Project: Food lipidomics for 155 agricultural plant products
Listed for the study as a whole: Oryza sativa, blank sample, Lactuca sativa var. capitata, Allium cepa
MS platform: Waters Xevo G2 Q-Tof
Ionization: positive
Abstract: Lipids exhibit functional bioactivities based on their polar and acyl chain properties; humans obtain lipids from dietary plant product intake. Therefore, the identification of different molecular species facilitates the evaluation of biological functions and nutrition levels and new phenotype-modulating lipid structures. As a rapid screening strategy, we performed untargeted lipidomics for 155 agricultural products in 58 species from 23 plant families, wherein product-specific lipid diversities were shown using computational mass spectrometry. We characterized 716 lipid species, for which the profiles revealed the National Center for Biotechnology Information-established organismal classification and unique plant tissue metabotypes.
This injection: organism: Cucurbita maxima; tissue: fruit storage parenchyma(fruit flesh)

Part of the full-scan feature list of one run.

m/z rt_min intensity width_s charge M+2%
209.080 11.21 2.4e2 3 - -
671.451 11.21 3.5e2 3 - -
733.588 11.21 3.9e2 1 - -
1015.842 11.21 2.8e2 2 - -
714.493 11.21 2.5e2 3 - -
241.200 11.22 7.0e2 2 - -
1061.884 11.22 6.2e2 4 - -
130.046 11.22 2.4e2 2 - -
712.477 11.22 4.8e2 2 - -
392.287 11.22 4.6e2 2 - -
207.157 11.22 4.2e2 4 - -
130.055 11.22 2.5e2 3 - -
533.412 11.23 5.4e2 2 - -
711.491 11.23 4.6e2 2 - -
129.102 11.23 4.0e2 3 - -
413.264 11.23 3.1e2 2 - -
671.465 11.24 4.3e2 4 - -
575.504 11.24 5.4e2 2 - -
693.457 11.24 3.5e2 2 - -
158.155 11.24 2.8e2 5 - -
1007.915 11.25 7.3e2 2 - -
533.420 11.25 4.0e2 3 - -
714.502 11.25 3.2e2 1 - -
1048.874 11.25 2.8e2 2 - -
693.446 11.25 2.8e2 2 1 -
689.477 11.26 2.4e2 1 - -
710.487 11.26 4.5e2 1 - -
171.142 11.26 3.9e2 1 - -
217.110 11.26 3.0e2 3 - -
169.137 11.26 2.6e2 4 - -
392.281 11.27 7.2e2 2 - -
990.847 11.27 3.9e2 2 - -
1047.932 11.27 3.7e2 3 - -
199.169 11.27 2.4e2 2 - -
167.034 11.27 5.2e2 3 - -
1008.887 11.27 3.4e2 3 - -
991.838 11.27 2.5e2 2 - -
279.156 11.27 6.8e2 3 - -
209.079 11.27 3.8e2 2 - -
695.441 11.28 2.3e2 2 - -
733.587 11.28 2.9e2 5 - -
710.462 11.29 3.5e2 2 - -
533.418 11.29 3.9e2 2 - -
714.517 11.29 3.6e2 3 - -
1048.883 11.29 2.5e2 2 - -
1047.897 11.30 6.5e2 1 - -
279.166 11.30 4.9e2 2 - -
1001.813 11.30 4.5e2 2 - -
694.442 11.30 2.7e2 2 - -
171.156 11.30 2.5e2 3 - -
139.121 11.30 2.8e2 3 - -
990.826 11.31 5.6e2 3 - -
241.199 11.31 3.8e2 2 - -
1006.894 11.31 1.1e3 2 - -
712.494 11.31 4.2e2 3 - -
171.134 11.31 3.6e2 2 - -
990.808 11.31 7.7e2 2 - -
1061.868 11.32 4.6e2 2 - -
207.162 11.32 4.0e2 2 - -
716.511 11.32 3.9e2 3 - -
392.299 11.32 2.8e2 2 - -
691.501 11.32 2.3e2 4 - -
711.474 11.33 3.1e2 2 - -
169.133 11.33 2.8e2 2 - -
1006.887 11.34 4.6e2 2 - -
1062.894 11.34 3.7e2 4 - -
693.456 11.34 3.4e2 2 - -
1016.846 11.34 3.3e2 2 - -
207.158 11.34 2.8e2 2 - -
338.337 11.34 4.1e2 5 - -
712.504 11.35 5.1e2 1 - -
690.501 11.35 4.3e2 5 - -
1061.907 11.35 4.0e2 4 - -
129.103 11.35 3.7e2 9 - -
714.494 11.36 2.7e2 2 - -
149.940 11.36 4.4e2 3 - -
691.521 11.36 3.7e2 2 - -
1007.898 11.36 2.4e2 2 - -
671.466 11.37 3.3e2 4 - -
392.285 11.37 4.0e2 3 - -
762.619 11.37 8.4e2 5 - -
279.158 11.37 6.6e2 1 - -
712.482 11.38 4.4e2 3 - -
715.421 11.38 2.8e2 2 - -
167.107 11.38 2.7e2 3 - -
717.547 11.38 3.2e2 2 - -
111.093 11.38 3.1e2 2 - -
130.051 11.39 3.2e2 3 - -
1016.869 11.39 3.0e2 2 - -
427.366 11.40 7.0e2 2 - -
710.474 11.40 5.2e2 4 1 -
690.484 11.40 4.4e2 3 - -
279.094 11.40 2.6e2 1 - -
688.484 11.41 7.0e2 3 - -
990.834 11.41 5.0e2 3 - -
207.159 11.41 4.7e2 3 - -
990.850 11.42 4.3e2 2 - -
392.277 11.42 3.2e2 3 - -
279.159 11.42 4.2e2 1 - -
573.476 11.43 3.0e2 2 - -
171.131 11.43 2.7e2 3 - -
167.032 11.44 5.5e2 4 - -
280.164 11.44 3.0e2 2 - -
198.160 11.44 2.6e2 2 - -
338.339 11.45 3.4e2 2 - -
209.082 11.45 2.7e2 2 - -
715.430 11.45 2.4e2 2 - -
762.608 11.45 6.8e2 2 - -
689.495 11.45 5.8e2 4 - -
427.372 11.46 4.0e2 3 - -
195.123 11.46 2.6e2 2 - -
693.445 11.46 6.0e2 3 - -
199.169 11.46 2.7e2 4 - -
989.845 11.47 1.1e3 2 - -
715.508 11.47 2.6e2 1 - -
392.287 11.47 6.6e2 3 - -
691.494 11.47 3.2e2 2 - -
690.478 11.47 3.0e2 1 - -
711.468 11.48 4.5e2 3 - -
990.836 11.48 4.2e2 4 - -
171.154 11.48 3.0e2 1 - -
694.444 11.48 6.0e2 2 - -
171.149 11.48 4.2e2 4 - -
167.035 11.49 5.2e2 3 - -
241.195 11.49 3.8e2 3 - -
139.122 11.49 2.4e2 4 - -
279.159 11.50 1.0e3 1 - -
573.484 11.50 3.1e2 1 - -
188.956 11.50 9.5e2 4 - -
712.484 11.50 4.8e2 4 - -
279.151 11.50 2.9e2 3 - -
209.078 11.50 2.8e2 3 - -
217.112 11.50 2.8e2 2 - -
190.962 11.51 8.1e2 3 - -
169.134 11.51 3.4e2 1 - -
773.629 11.51 2.6e2 4 - -
279.165 11.51 3.6e2 3 - -
671.456 11.51 2.8e2 2 - -
419.314 11.51 2.4e2 3 - -
149.025 11.52 8.3e2 3 - -
690.506 11.52 6.4e2 6 - -
392.285 11.52 5.5e2 2 - -
693.443 11.52 4.0e2 3 - -
716.518 11.52 3.5e2 2 - -
710.461 11.52 3.5e2 3 - -
989.834 11.53 4.9e2 2 - -
241.199 11.53 3.9e2 3 - -
279.093 11.53 3.1e2 2 - -
695.443 11.53 2.9e2 2 - -
1044.902 11.53 2.4e2 3 - -
762.599 11.54 5.5e2 2 - -
789.641 11.54 4.9e2 2 - -
279.159 11.54 4.7e2 2 - -
129.104 11.54 4.5e2 4 - -
171.140 11.54 3.7e2 2 - -
1388.272 11.54 2.8e2 2 - -
942.906 11.54 3.1e2 4 - -
691.503 11.55 3.6e2 3 - -
169.139 11.55 3.5e2 2 - -
1028.836 11.55 3.0e2 2 - -
575.493 11.55 2.4e2 2 - -
988.851 11.55 6.0e2 2 - -
533.417 11.55 2.8e2 4 - -
392.293 11.56 3.4e2 3 - -
118.088 11.56 2.5e2 3 - -
169.135 11.56 5.3e2 2 - -
573.488 11.56 3.3e2 3 - -
149.029 11.57 4.4e2 2 - -
149.019 11.57 3.3e2 2 - -
198.158 11.57 2.9e2 2 - -
763.612 11.57 2.4e2 1 - -
695.451 11.58 4.0e2 1 - -
1044.882 11.58 3.5e2 4 1 -
279.166 11.58 5.7e2 2 - -
989.824 11.59 4.9e2 4 - -
1028.851 11.59 4.1e2 5 - -
791.656 11.59 2.6e2 1 - -
942.891 11.59 3.4e2 1 - -
147.935 11.60 8.0e2 2 - -
219.176 11.60 2.4e2 1 - -
756.545 11.61 2.5e2 2 - -
207.157 11.61 2.5e2 2 - -
712.476 11.61 5.9e2 2 - -
1044.871 11.61 4.1e2 1 - -
717.459 11.61 3.0e2 2 - -
695.436 11.61 2.7e2 2 - -
710.469 11.61 5.8e2 4 - -
1029.852 11.61 3.8e2 1 - -
989.785 11.61 3.4e2 1 - -
774.608 11.61 3.0e2 2 - -
125.111 11.61 2.8e2 2 - -
688.486 11.62 1.1e3 19 - -
199.097 11.62 2.6e2 3 - -
712.490 11.63 5.0e2 5 - -
711.475 11.63 3.5e2 2 - -
791.645 11.63 2.9e2 1 - -
773.616 11.63 2.6e2 3 - -
199.171 11.63 2.4e2 3 - -
413.266 11.64 3.1e2 3 - -
689.497 11.64 5.3e2 6 - -
139.125 11.65 3.3e2 2 - -
169.138 11.65 2.5e2 5 - -
1018.865 11.65 4.3e2 3 - -
990.824 11.67 6.8e2 2 - -
710.475 11.67 5.7e2 2 - -
241.203 11.67 4.6e2 7 - -
279.162 11.67 3.6e2 3 - -
790.628 11.67 5.7e2 2 - -
427.379 11.68 5.6e2 1 - -
790.651 11.68 1.0e3 7 1 -
763.614 11.68 5.1e2 1 - -
129.100 11.68 3.7e2 2 - -
716.527 11.68 3.0e2 2 - -
171.152 11.69 4.6e2 1 - -
789.620 11.69 8.6e2 3 - -
1044.874 11.69 4.2e2 3 - -
711.471 11.69 3.4e2 2 - -
714.499 11.69 2.5e2 2 - -
190.958 11.70 8.4e2 9 - -
241.208 11.70 3.0e2 4 - -
1028.837 11.70 2.7e2 4 - -
773.614 11.70 2.6e2 2 - -
207.160 11.71 4.7e2 2 - -
713.492 11.72 5.7e2 2 - -
710.465 11.72 4.4e2 2 - -
712.504 11.72 3.6e2 2 - -
130.051 11.72 2.6e2 2 - -
219.179 11.72 3.3e2 1 - -
188.958 11.73 8.9e2 8 - -
241.199 11.73 6.6e2 2 - -
690.511 11.73 4.7e2 2 - -
716.532 11.73 2.9e2 1 - -
167.035 11.73 5.4e2 6 - -
534.414 11.73 5.4e2 2 - -
710.443 11.73 2.7e2 2 - -
427.380 11.73 2.4e2 5 - -
279.157 11.74 9.7e2 4 - -
338.337 11.74 4.6e2 6 - -
1042.839 11.74 2.9e2 2 - -
988.805 11.75 3.1e2 4 - -
712.477 11.76 5.6e2 2 - -
671.459 11.76 4.0e2 4 - -
217.110 11.76 2.9e2 2 - -
195.121 11.76 3.1e2 3 - -
690.512 11.77 5.2e2 2 1 -
688.507 11.77 4.4e2 2 - -
763.644 11.77 4.2e2 2 - -
171.149 11.77 3.9e2 2 - -
671.470 11.77 2.9e2 2 - -
763.621 11.77 5.9e2 6 - -
1019.848 11.78 2.8e2 3 - -
533.407 11.78 6.2e2 3 - -
791.652 11.78 4.2e2 2 - -
199.167 11.78 3.8e2 1 - -
1043.861 11.78 2.9e2 3 - -
715.444 11.78 2.5e2 3 - -
198.161 11.78 3.3e2 2 - -
157.098 11.78 2.6e2 3 - -
712.492 11.79 4.2e2 2 - -
716.524 11.79 3.9e2 1 - -
717.438 11.79 3.7e2 1 - -
227.134 11.80 4.3e2 1 - -
169.135 11.80 3.4e2 4 - -
279.153 11.80 3.9e2 3 - -
815.642 11.81 2.7e2 2 - -
130.051 11.81 2.6e2 2 - -
534.424 11.81 2.6e2 3 - -
533.413 11.81 7.6e2 1 - -
791.646 11.81 3.9e2 2 - -
393.296 11.81 3.0e2 2 - -
149.023 11.82 7.8e2 5 - -
712.481 11.82 4.6e2 2 - -
1042.861 11.82 2.8e2 3 - -
790.639 11.83 8.9e2 3 - -
1018.844 11.83 8.0e2 3 - -
163.133 11.84 2.5e2 2 - -
338.343 11.84 3.9e2 8 - -
392.272 11.84 3.8e2 2 - -
199.170 11.84 2.6e2 3 - -
171.146 11.84 4.2e2 2 - -
195.126 11.84 3.9e2 2 - -
130.054 11.84 2.6e2 1 - -
710.469 11.85 5.4e2 3 - -
712.493 11.85 3.4e2 2 - -
714.510 11.85 2.3e2 1 - -
188.958 11.85 1.0e3 6 - -
279.165 11.86 3.0e2 2 - -
190.959 11.86 8.7e2 3 - -
130.046 11.86 6.0e2 2 - -
207.155 11.87 7.4e2 2 - -
170.130 11.87 9.8e2 3 - -
1019.879 11.87 3.1e2 1 - -
690.508 11.88 6.6e2 4 - -
241.203 11.88 4.4e2 1 - -
573.485 11.88 3.5e2 6 - -
688.486 11.88 8.4e2 3 - -
694.448 11.88 5.5e2 2 - -
671.454 11.88 4.6e2 3 - -
147.931 11.89 1.1e3 4 - -
392.287 11.89 7.8e2 6 - -
1018.848 11.89 5.5e2 2 - -
118.090 11.89 2.8e2 2 - -
427.376 11.89 2.9e2 4 - -
239.150 11.89 2.6e2 2 - -
207.159 11.89 2.4e2 2 - -
763.620 11.90 3.8e2 2 - -
671.469 11.91 3.1e2 3 - -
989.819 11.91 2.7e2 1 - -
710.473 11.91 4.9e2 2 - -
673.472 11.91 5.7e2 2 - -
533.410 11.92 3.2e2 4 - -
536.432 11.92 2.5e2 4 - -
714.529 11.92 5.3e2 2 - -
693.425 11.92 4.7e2 2 - -
419.319 11.92 2.5e2 1 - -
129.104 11.93 5.6e2 3 - -
171.152 11.93 4.0e2 4 - -
712.485 11.93 3.5e2 2 - -
169.132 11.93 3.3e2 2 - -
199.168 11.93 3.3e2 3 - -
534.427 11.93 3.1e2 2 - -
1042.857 11.93 2.7e2 2 - -
125.109 11.93 2.5e2 1 - -
713.487 11.94 3.8e2 2 - -
158.150 11.94 2.7e2 2 - -
149.023 11.94 8.4e2 4 - -
167.036 11.94 4.3e2 3 - -
714.477 11.94 2.8e2 2 - -
279.091 11.94 2.7e2 2 - -
1018.862 11.95 5.3e2 4 - -
689.490 11.96 4.4e2 2 - -
167.033 11.96 4.7e2 2 - -
988.828 11.97 4.0e2 1 - -
575.494 11.97 3.5e2 2 - -
169.136 11.97 3.0e2 2 - -
671.468 11.97 2.4e2 3 - -
688.488 11.97 1.1e3 1 1 -
279.156 11.97 4.6e2 3 - -
791.658 11.97 3.2e2 3 - -
714.499 11.97 3.0e2 4 - -
710.481 11.98 5.1e2 7 - -
1017.837 11.98 8.2e2 2 - -
690.515 11.98 3.1e2 3 - -
711.465 11.98 2.4e2 5 - -
171.153 11.99 5.5e2 1 - -
872.564 11.99 3.0e2 2 - -
712.484 11.99 5.2e2 4 - -
129.112 11.99 3.2e2 2 - -
533.414 12.00 2.9e2 2 - -
693.437 12.00 4.0e2 5 - -
169.134 12.00 2.8e2 2 - -
789.644 12.01 7.8e2 7 - -
989.851 12.01 3.7e2 2 - -
171.100 12.02 3.0e2 1 - -
171.132 12.02 2.5e2 3 - -
1017.854 12.02 8.3e2 5 - -
533.402 12.02 2.4e2 2 - -
716.530 12.03 2.5e2 3 - -
209.079 12.03 5.2e2 3 - -
714.526 12.03 3.6e2 1 - -
690.506 12.04 5.1e2 3 - -
113.023 12.04 5.1e2 2 - -
198.163 12.04 2.6e2 1 - -
790.654 12.05 5.2e2 3 - -
714.514 12.05 4.0e2 2 - -
131.034 12.05 2.4e2 1 - -
188.958 12.06 1.1e3 5 - -
129.103 12.06 5.8e2 7 - -
211.136 12.06 2.6e2 2 - -
413.264 12.06 2.9e2 2 - -
279.154 12.07 5.0e2 3 - -
689.479 12.07 4.5e2 2 - -
1018.868 12.07 3.5e2 5 - -
167.037 12.08 3.8e2 4 - -
714.503 12.08 3.0e2 2 - -
893.554 12.08 2.6e2 2 - -
672.462 12.09 2.9e2 2 - -
1016.830 12.09 7.7e2 2 - -
711.492 12.09 2.4e2 3 - -
693.437 12.10 3.7e2 2 - -
188.952 12.10 3.4e2 3 - -
712.486 12.10 2.8e2 2 - -
711.463 12.10 2.4e2 3 - -
690.509 12.10 4.7e2 4 - -
139.126 12.10 3.2e2 3 - -
371.312 12.10 2.6e2 1 - -
573.487 12.11 3.8e2 4 - -
171.149 12.12 4.2e2 4 - -
689.485 12.13 3.7e2 2 - -
717.451 12.14 3.1e2 2 - -
191.069 12.14 2.4e2 1 - -
198.160 12.14 2.4e2 1 - -
690.522 12.14 3.2e2 2 - -
209.085 12.15 4.2e2 4 - -
989.809 12.15 2.6e2 2 - -
207.159 12.15 3.6e2 9 - -
251.129 12.15 2.7e2 1 - -
167.034 12.16 5.8e2 9 - -
762.610 12.16 4.3e2 2 - -
279.160 12.16 3.9e2 6 - -
